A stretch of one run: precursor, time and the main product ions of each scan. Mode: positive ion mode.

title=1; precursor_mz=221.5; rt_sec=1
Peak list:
221.5 ... 1.000
202.2 ... 0.577
196.8 ... 0.337
73.6 ... 0.168
202.3 ... 0.157
202.2 ... 0.136
196.9 ... 0.094
196.8 ... 0.091
196.8 ... 0.076
196.9 ... 0.061

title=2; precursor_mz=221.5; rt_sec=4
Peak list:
221.5 ... 1.000
202.2 ... 0.580
196.8 ... 0.345
73.6 ... 0.103
196.8 ... 0.100
196.9 ... 0.098
87.5 ... 0.064
83.0 ... 0.059
74.0 ... 0.033
184.1 ... 0.029

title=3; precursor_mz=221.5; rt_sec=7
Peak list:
221.5 ... 1.000
202.2 ... 0.570
196.8 ... 0.338
202.3 ... 0.156
202.2 ... 0.147
73.6 ... 0.125
196.9 ... 0.091
196.8 ... 0.090
196.8 ... 0.089
87.5 ... 0.081

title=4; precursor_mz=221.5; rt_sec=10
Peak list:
221.5 ... 1.000
202.2 ... 0.568
196.8 ... 0.330
73.6 ... 0.169
202.3 ... 0.159
202.2 ... 0.138
196.9 ... 0.106
196.8 ... 0.096
196.8 ... 0.081
221.5 ... 0.064

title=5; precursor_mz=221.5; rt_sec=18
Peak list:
221.5 ... 1.000
202.2 ... 0.582
196.8 ... 0.325
202.3 ... 0.146
73.6 ... 0.142
202.2 ... 0.123
196.8 ... 0.108
196.9 ... 0.099
196.8 ... 0.076
83.0 ... 0.069

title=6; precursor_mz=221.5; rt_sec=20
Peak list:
221.5 ... 1.000
202.2 ... 0.565
196.8 ... 0.337
73.6 ... 0.166
202.2 ... 0.148
202.3 ... 0.144
196.8 ... 0.102
196.9 ... 0.099
196.8 ... 0.074
83.0 ... 0.054

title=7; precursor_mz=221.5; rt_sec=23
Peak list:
221.5 ... 1.000
202.2 ... 0.579
196.8 ... 0.339
73.6 ... 0.155
196.9 ... 0.102
196.8 ... 0.097
87.5 ... 0.069
83.0 ... 0.052
87.5 ... 0.042
184.1 ... 0.035

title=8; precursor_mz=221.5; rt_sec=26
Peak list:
221.5 ... 1.000
202.2 ... 0.578
196.8 ... 0.317
73.6 ... 0.168
196.9 ... 0.110
196.8 ... 0.092
83.0 ... 0.078
87.5 ... 0.069
166.0 ... 0.029
165.3 ... 0.028

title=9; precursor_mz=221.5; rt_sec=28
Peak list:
221.5 ... 1.000
202.2 ... 0.576
196.8 ... 0.333
202.3 ... 0.157
202.1 ... 0.152
73.6 ... 0.141
196.8 ... 0.112
196.9 ... 0.094
73.6 ... 0.081
87.5 ... 0.070

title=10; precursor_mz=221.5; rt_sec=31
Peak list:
221.5 ... 1.000
202.2 ... 0.587
196.8 ... 0.321
202.2 ... 0.160
202.3 ... 0.141
73.6 ... 0.138
196.8 ... 0.110
196.9 ... 0.101
196.8 ... 0.078
83.0 ... 0.066

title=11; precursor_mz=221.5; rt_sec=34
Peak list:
221.5 ... 1.000
202.2 ... 0.581
196.8 ... 0.344
202.3 ... 0.172
202.2 ... 0.171
73.6 ... 0.147
196.8 ... 0.099
196.9 ... 0.098
196.8 ... 0.074
196.9 ... 0.068

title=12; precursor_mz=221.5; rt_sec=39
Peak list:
221.5 ... 1.000
202.2 ... 0.587
196.8 ... 0.339
202.2 ... 0.156
73.6 ... 0.149
202.3 ... 0.147
196.8 ... 0.111
196.9 ... 0.106
221.5 ... 0.086
196.8 ... 0.069

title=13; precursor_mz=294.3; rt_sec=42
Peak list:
221.5 ... 1.000
202.2 ... 0.584
196.8 ... 0.342
294.3 ... 0.312
294.3 ... 0.260
202.3 ... 0.163
202.2 ... 0.156
196.8 ... 0.115
196.9 ... 0.100
196.8 ... 0.093

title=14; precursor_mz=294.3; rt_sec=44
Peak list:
221.5 ... 1.000
202.2 ... 0.565
294.3 ... 0.444
196.8 ... 0.322
73.6 ... 0.133
196.9 ... 0.104
196.8 ... 0.103
87.5 ... 0.065
83.0 ... 0.064
184.1 ... 0.036

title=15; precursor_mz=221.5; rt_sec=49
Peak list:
221.5 ... 1.000
202.2 ... 0.575
196.8 ... 0.324
202.2 ... 0.166
202.3 ... 0.154
73.6 ... 0.136
196.8 ... 0.098
196.9 ... 0.087
196.8 ... 0.069
87.5 ... 0.068

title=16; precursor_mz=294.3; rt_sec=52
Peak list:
221.5 ... 1.000
202.2 ... 0.574
294.3 ... 0.477
196.8 ... 0.343
73.6 ... 0.169
202.2 ... 0.155
202.3 ... 0.155
196.8 ... 0.093
196.9 ... 0.092
87.5 ... 0.078

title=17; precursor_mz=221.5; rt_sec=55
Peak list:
221.5 ... 1.000
202.2 ... 0.577
196.8 ... 0.341
202.3 ... 0.172
202.2 ... 0.170
73.6 ... 0.161
196.9 ... 0.110
196.8 ... 0.086
196.8 ... 0.075
196.9 ... 0.068

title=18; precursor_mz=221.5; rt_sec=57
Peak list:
221.5 ... 1.000
202.2 ... 0.585
196.8 ... 0.344
73.6 ... 0.159
202.3 ... 0.156
202.2 ... 0.153
196.9 ... 0.112
196.8 ... 0.097
87.5 ... 0.079
221.5 ... 0.073

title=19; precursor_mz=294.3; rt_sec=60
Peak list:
221.5 ... 1.000
202.2 ... 0.581
294.3 ... 0.468
196.8 ... 0.342
202.3 ... 0.161
202.2 ... 0.159
73.6 ... 0.128
196.9 ... 0.116
196.8 ... 0.090
87.5 ... 0.074

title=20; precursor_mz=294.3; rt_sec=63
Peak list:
221.5 ... 1.000
202.2 ... 0.550
294.3 ... 0.455
196.8 ... 0.323
202.2 ... 0.176
202.3 ... 0.161
73.6 ... 0.136
196.8 ... 0.104
196.9 ... 0.101
196.8 ... 0.099

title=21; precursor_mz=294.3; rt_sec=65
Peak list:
221.5 ... 1.000
202.2 ... 0.593
294.3 ... 0.458
196.8 ... 0.352
202.3 ... 0.161
73.6 ... 0.153
202.2 ... 0.135
196.9 ... 0.100
196.8 ... 0.092
294.4 ... 0.084

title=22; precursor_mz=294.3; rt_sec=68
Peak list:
221.5 ... 1.000
202.2 ... 0.579
294.3 ... 0.472
196.8 ... 0.346
73.6 ... 0.142
196.8 ... 0.115
196.9 ... 0.100
83.0 ... 0.071
87.5 ... 0.069
184.0 ... 0.034

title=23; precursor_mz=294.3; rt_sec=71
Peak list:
221.5 ... 1.000
202.2 ... 0.564
294.3 ... 0.464
196.8 ... 0.344
73.6 ... 0.153
196.8 ... 0.108
196.9 ... 0.105
87.5 ... 0.066
83.0 ... 0.055
184.0 ... 0.033

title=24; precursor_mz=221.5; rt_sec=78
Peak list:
221.5 ... 1.000
202.2 ... 0.558
196.8 ... 0.342
202.2 ... 0.160
202.3 ... 0.149
73.6 ... 0.126
196.9 ... 0.112
196.8 ... 0.099
196.8 ... 0.074
196.9 ... 0.063

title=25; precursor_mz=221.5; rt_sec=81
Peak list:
221.5 ... 1.000
202.2 ... 0.591
196.8 ... 0.330
202.2 ... 0.174
73.6 ... 0.168
202.3 ... 0.155
196.8 ... 0.112
196.9 ... 0.101
196.8 ... 0.075
87.5 ... 0.075

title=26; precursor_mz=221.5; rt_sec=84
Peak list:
221.5 ... 1.000
202.2 ... 0.578
196.8 ... 0.325
202.3 ... 0.160
202.2 ... 0.153
73.6 ... 0.121
196.8 ... 0.102
196.9 ... 0.094
196.8 ... 0.078
83.0 ... 0.069

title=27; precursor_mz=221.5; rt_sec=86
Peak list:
221.5 ... 1.000
202.2 ... 0.584
196.8 ... 0.346
202.2 ... 0.136
202.3 ... 0.136
73.6 ... 0.125
196.9 ... 0.099
196.8 ... 0.098
73.6 ... 0.090
196.9 ... 0.068

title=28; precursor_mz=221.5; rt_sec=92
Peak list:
221.5 ... 1.000
202.2 ... 0.600
196.8 ... 0.362
202.3 ... 0.173
202.2 ... 0.156
73.6 ... 0.156
196.8 ... 0.105
196.9 ... 0.096
87.5 ... 0.076
196.8 ... 0.065

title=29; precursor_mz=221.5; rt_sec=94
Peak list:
221.5 ... 1.000
202.2 ... 0.581
196.8 ... 0.337
73.6 ... 0.157
202.3 ... 0.149
202.2 ... 0.148
196.8 ... 0.105
196.9 ... 0.103
87.5 ... 0.083
196.8 ... 0.082

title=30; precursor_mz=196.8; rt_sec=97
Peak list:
196.8 ... 1.000
55.4 ... 0.473
73.6 ... 0.416
196.8 ... 0.342
196.8 ... 0.305
196.9 ... 0.302
87.5 ... 0.214
196.9 ... 0.181
73.6 ... 0.162
83.0 ... 0.130

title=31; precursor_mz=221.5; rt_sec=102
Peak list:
221.5 ... 1.000
202.2 ... 0.560
196.8 ... 0.333
202.2 ... 0.154
202.3 ... 0.153
196.8 ... 0.113
73.6 ... 0.113
196.9 ... 0.098
196.8 ... 0.085
196.9 ... 0.065

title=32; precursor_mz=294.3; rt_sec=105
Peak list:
221.5 ... 1.000
202.2 ... 0.568
294.3 ... 0.458
196.8 ... 0.320
73.6 ... 0.147
202.3 ... 0.147
202.2 ... 0.137
196.9 ... 0.113
196.8 ... 0.094
196.8 ... 0.082

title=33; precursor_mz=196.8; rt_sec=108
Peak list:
196.8 ... 1.000
73.6 ... 0.528
55.4 ... 0.513
196.9 ... 0.372
196.8 ... 0.276
196.8 ... 0.237
87.5 ... 0.198
83.0 ... 0.195
196.9 ... 0.161
196.9 ... 0.149

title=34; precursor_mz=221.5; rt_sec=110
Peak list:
221.5 ... 1.000
202.2 ... 0.589
196.8 ... 0.344
202.2 ... 0.152
73.6 ... 0.114
196.8 ... 0.108
196.9 ... 0.105
87.5 ... 0.089
83.0 ... 0.065
90.2 ... 0.034

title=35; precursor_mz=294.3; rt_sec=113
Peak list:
221.5 ... 1.000
202.2 ... 0.596
294.3 ... 0.487
196.8 ... 0.350
73.6 ... 0.168
202.2 ... 0.140
196.9 ... 0.122
196.8 ... 0.113
87.5 ... 0.056
83.0 ... 0.054

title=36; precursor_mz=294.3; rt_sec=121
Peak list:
221.5 ... 1.000
202.2 ... 0.564
294.3 ... 0.477
196.8 ... 0.327
202.2 ... 0.158
73.6 ... 0.156
202.3 ... 0.150
196.9 ... 0.097
196.8 ... 0.094
196.8 ... 0.077

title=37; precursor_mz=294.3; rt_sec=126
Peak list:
221.5 ... 1.000
202.2 ... 0.567
294.3 ... 0.456
196.8 ... 0.328
202.3 ... 0.164
202.2 ... 0.155
196.8 ... 0.113
294.3 ... 0.098
196.9 ... 0.097
196.8 ... 0.083

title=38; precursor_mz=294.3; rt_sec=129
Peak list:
221.5 ... 1.000
202.2 ... 0.574
294.3 ... 0.470
196.8 ... 0.348
73.6 ... 0.135
196.9 ... 0.107
196.8 ... 0.096
87.5 ... 0.074
83.0 ... 0.056
184.1 ... 0.036

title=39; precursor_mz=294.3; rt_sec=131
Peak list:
221.5 ... 1.000
202.2 ... 0.562
294.3 ... 0.486
196.8 ... 0.322
73.6 ... 0.177
202.2 ... 0.156
202.3 ... 0.149
196.9 ... 0.105
196.8 ... 0.099
196.8 ... 0.083

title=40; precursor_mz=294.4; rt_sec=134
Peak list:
221.5 ... 1.000
202.2 ... 0.584
294.3 ... 0.486
196.8 ... 0.349
73.6 ... 0.156
202.2 ... 0.149
196.8 ... 0.108
196.9 ... 0.104
87.5 ... 0.075
83.0 ... 0.058

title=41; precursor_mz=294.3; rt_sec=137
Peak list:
221.5 ... 1.000
202.2 ... 0.573
294.3 ... 0.388
196.8 ... 0.329
294.3 ... 0.182
202.2 ... 0.145
202.3 ... 0.145
196.8 ... 0.105
196.9 ... 0.090
196.8 ... 0.083

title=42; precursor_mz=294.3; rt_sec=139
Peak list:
221.5 ... 1.000
202.2 ... 0.568
294.3 ... 0.493
196.8 ... 0.336
73.6 ... 0.156
202.3 ... 0.152
202.2 ... 0.152
196.8 ... 0.111
196.9 ... 0.076
196.8 ... 0.069

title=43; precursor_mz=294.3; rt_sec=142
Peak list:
221.5 ... 1.000
202.2 ... 0.567
294.3 ... 0.442
196.8 ... 0.334
73.6 ... 0.124
196.9 ... 0.106
196.8 ... 0.090
87.5 ... 0.071
83.0 ... 0.058
184.1 ... 0.034

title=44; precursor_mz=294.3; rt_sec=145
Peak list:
221.5 ... 1.000
202.2 ... 0.594
294.3 ... 0.511
196.8 ... 0.336
73.6 ... 0.180
202.3 ... 0.151
202.2 ... 0.140
196.9 ... 0.097
87.5 ... 0.085
196.8 ... 0.082

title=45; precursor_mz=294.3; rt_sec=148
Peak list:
221.5 ... 1.000
202.2 ... 0.571
294.3 ... 0.484
196.8 ... 0.337
73.6 ... 0.159
202.2 ... 0.151
202.3 ... 0.146
196.9 ... 0.111
196.8 ... 0.103
294.3 ... 0.083

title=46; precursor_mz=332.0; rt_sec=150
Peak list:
221.5 ... 1.000
202.2 ... 0.565
294.3 ... 0.449
196.8 ... 0.338
332.0 ... 0.167
196.8 ... 0.106
196.9 ... 0.091
87.5 ... 0.053
312.2 ... 0.034
197.0 ... 0.033

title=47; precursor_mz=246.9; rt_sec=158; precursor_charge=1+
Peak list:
221.5 ... 1.000
202.2 ... 0.583
196.8 ... 0.328
73.6 ... 0.153
196.9 ... 0.106
196.8 ... 0.093
87.5 ... 0.074
83.0 ... 0.057
196.7 ... 0.035
197.9 ... 0.031

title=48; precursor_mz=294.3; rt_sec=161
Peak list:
221.5 ... 1.000
202.2 ... 0.584
294.3 ... 0.497
196.8 ... 0.315
73.6 ... 0.173
202.2 ... 0.156
202.3 ... 0.136
196.8 ... 0.109
196.9 ... 0.103
196.8 ... 0.083

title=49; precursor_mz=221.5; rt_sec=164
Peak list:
221.5 ... 1.000
202.2 ... 0.587
196.8 ... 0.335
202.1 ... 0.148
202.3 ... 0.147
73.6 ... 0.119
196.9 ... 0.106
196.8 ... 0.093
73.6 ... 0.089
73.6 ... 0.083

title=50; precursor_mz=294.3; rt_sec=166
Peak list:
221.5 ... 1.000
202.2 ... 0.562
294.3 ... 0.478
196.8 ... 0.352
202.3 ... 0.160
202.1 ... 0.154
73.6 ... 0.151
196.7 ... 0.106
196.9 ... 0.095
87.5 ... 0.077

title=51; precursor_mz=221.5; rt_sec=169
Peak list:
221.5 ... 1.000
202.2 ... 0.558
196.8 ... 0.346
202.3 ... 0.162
73.6 ... 0.149
196.7 ... 0.118
196.9 ... 0.105
87.5 ... 0.081
83.0 ... 0.060
146.7 ... 0.027

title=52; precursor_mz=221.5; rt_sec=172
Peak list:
221.5 ... 1.000
202.2 ... 0.562
196.8 ... 0.344
73.6 ... 0.177
202.3 ... 0.152
202.2 ... 0.152
196.9 ... 0.114
196.7 ... 0.107
196.8 ... 0.081
87.5 ... 0.073

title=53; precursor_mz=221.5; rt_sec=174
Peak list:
221.5 ... 1.000
202.2 ... 0.576
196.8 ... 0.343
73.6 ... 0.166
202.3 ... 0.149
202.2 ... 0.147
196.9 ... 0.102
196.7 ... 0.080
87.5 ... 0.077
196.8 ... 0.060

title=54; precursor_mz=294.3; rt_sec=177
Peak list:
221.5 ... 1.000
202.2 ... 0.573
294.3 ... 0.482
196.8 ... 0.339
202.1 ... 0.157
202.3 ... 0.156
73.6 ... 0.151
196.9 ... 0.101
196.7 ... 0.095
196.8 ... 0.067

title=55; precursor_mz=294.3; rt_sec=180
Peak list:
221.5 ... 1.000
202.2 ... 0.575
294.3 ... 0.460
196.8 ... 0.330
73.6 ... 0.151
202.3 ... 0.148
202.1 ... 0.144
196.9 ... 0.113
196.7 ... 0.092
87.5 ... 0.066

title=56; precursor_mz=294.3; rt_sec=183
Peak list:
221.5 ... 1.000
202.2 ... 0.572
294.3 ... 0.470
196.8 ... 0.337
73.6 ... 0.164
202.2 ... 0.156
202.3 ... 0.150
196.9 ... 0.094
196.7 ... 0.084
87.5 ... 0.067

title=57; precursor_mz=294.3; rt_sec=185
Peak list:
221.5 ... 1.000
202.2 ... 0.574
294.3 ... 0.426
196.8 ... 0.340
196.9 ... 0.104
196.7 ... 0.095
87.5 ... 0.076
83.0 ... 0.056
184.1 ... 0.031
294.4 ... 0.031

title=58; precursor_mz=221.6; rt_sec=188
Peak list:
221.6 ... 1.000
202.2 ... 0.579
196.8 ... 0.349
202.3 ... 0.164
202.2 ... 0.148
73.6 ... 0.146
196.9 ... 0.111
196.7 ... 0.093
196.8 ... 0.084
87.5 ... 0.063

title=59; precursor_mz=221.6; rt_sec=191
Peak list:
221.5 ... 1.000
202.2 ... 0.574
196.8 ... 0.344
202.2 ... 0.171
73.6 ... 0.171
202.3 ... 0.166
196.7 ... 0.111
196.9 ... 0.097
196.8 ... 0.093
87.5 ... 0.069

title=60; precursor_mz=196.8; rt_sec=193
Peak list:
196.8 ... 1.000
55.4 ... 0.542
196.7 ... 0.360
73.6 ... 0.349
73.6 ... 0.346
196.9 ... 0.316
196.9 ... 0.249
87.5 ... 0.220
196.8 ... 0.207
83.0 ... 0.181

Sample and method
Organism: Actinomycetes
Preparation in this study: Actinomycete culture extracts (ethyl acetate, DCM/MeOH and other fractions); UltiMate 3000 UPLC with Bruker Maxis Q-TOF, ESI.
Project: T ISH SEVEN STRAIN MODELLING
Repository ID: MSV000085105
